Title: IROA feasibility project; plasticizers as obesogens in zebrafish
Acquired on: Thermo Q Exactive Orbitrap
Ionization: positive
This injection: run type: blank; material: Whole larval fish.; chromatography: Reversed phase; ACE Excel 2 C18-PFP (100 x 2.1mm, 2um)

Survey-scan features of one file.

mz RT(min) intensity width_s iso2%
287.088 8.35 1.0e5 2 -
285.130 8.35 4.1e4 2 -
102.061 8.36 7.1e4 11 -
90.506 8.36 5.1e4 1 -
313.162 8.36 1.0e5 2 -
213.111 8.36 6.7e4 3 -
222.131 8.36 3.6e4 2 -
137.132 8.37 1.5e5 4 -
283.151 8.37 1.1e5 2 -
91.524 8.37 1.1e5 103 -
73.532 8.37 7.1e4 17 -
269.135 8.37 1.3e5 4 -
89.507 8.38 1.9e5 11 -
309.130 8.38 9.9e4 2 -
102.006 8.38 7.0e4 9 -
311.146 8.39 4.6e4 6 -
151.112 8.39 6.0e4 4 -
147.030 8.39 4.7e4 120 -
242.149 8.39 4.1e4 2 -
143.070 8.39 4.0e4 3 -
209.115 8.40 1.5e5 4 -
283.115 8.40 1.2e5 2 -
265.104 8.40 1.1e5 6 -
235.094 8.40 9.8e4 7 -
169.122 8.40 6.4e4 5 -
278.159 8.40 6.2e4 2 -
111.522 8.40 5.6e4 22 -
299.089 8.40 5.3e4 2 -
197.070 8.40 4.2e4 3 -
290.159 8.41 1.3e5 3 -
273.133 8.41 5.8e4 3 -
172.133 8.41 4.4e4 12 -
318.191 8.41 3.9e4 3 -
311.088 8.41 1.4e5 3 7
89.507 8.42 1.8e5 3 -
83.037 8.42 6.0e4 17 -
283.151 8.42 5.7e4 2 -
187.097 8.42 5.4e4 3 -
273.167 8.44 1.8e5 5 -
251.185 8.44 1.3e5 5 -
168.109 8.44 1.1e5 2 -
180.080 8.44 8.2e4 3 -
287.088 8.44 1.3e5 2 -
181.122 8.44 5.2e4 2 -
255.121 8.44 3.7e4 15 -
294.191 8.44 3.6e4 2 -
216.133 8.44 6.8e4 2 -
297.130 8.44 5.1e4 3 -
220.116 8.45 5.0e4 3 -
99.014 8.45 8.3e4 12 -
208.116 8.45 3.5e4 2 -
228.133 8.46 9.7e4 3 -
90.549 8.46 8.2e4 9 -
353.156 8.46 6.8e4 3 -
102.061 8.46 6.6e4 9 -
178.106 8.47 1.5e5 2 -
109.101 8.47 9.0e4 2 -
341.157 8.47 5.2e4 2 -
70.514 8.47 4.4e4 12 -
170.082 8.47 1.0e5 2 -
229.141 8.47 7.2e4 9 -
97.534 8.47 4.8e4 22 -
357.235 8.48 4.4e4 2 -
169.086 8.48 2.1e5 4 -
128.107 8.48 5.3e4 10 -
89.507 8.49 1.8e5 4 -
218.120 8.49 4.4e4 2 -
210.099 8.49 3.7e4 2 -
387.198 8.50 4.1e4 2 -
367.172 8.50 3.9e4 5 -
227.128 8.50 3.9e4 3 -
459.255 8.50 1.3e5 2 -
340.031 8.50 4.2e4 3 -
385.219 8.51 1.5e5 2 -
135.042 8.51 1.1e5 2 -
318.049 8.51 1.0e5 3 -
129.509 8.51 7.9e4 2 -
292.174 8.51 6.9e4 3 -
231.028 8.51 6.9e4 2 -
276.951 8.51 5.7e4 3 -
131.023 8.51 5.1e4 2 -
527.113 8.51 4.9e4 3 -
104.070 8.51 3.9e4 7 -
297.093 8.51 3.7e4 2 -
200.017 8.51 3.4e5 2 3
313.070 8.51 3.4e5 3 -
175.013 8.51 3.3e5 2 -
138.514 8.51 2.9e5 2 -
153.018 8.51 2.1e5 2 -
305.030 8.51 1.9e5 2 -
285.521 8.51 1.5e5 1 -
190.002 8.51 1.4e5 2 -
405.081 8.51 1.4e5 2 -
170.034 8.51 1.4e5 3 -
125.023 8.51 1.3e5 2 -
489.170 8.51 1.2e5 1 -
254.045 8.51 1.0e5 2 -
140.010 8.51 9.5e4 3 -
117.500 8.51 9.4e4 3 -
738.218 8.51 8.5e4 2 -
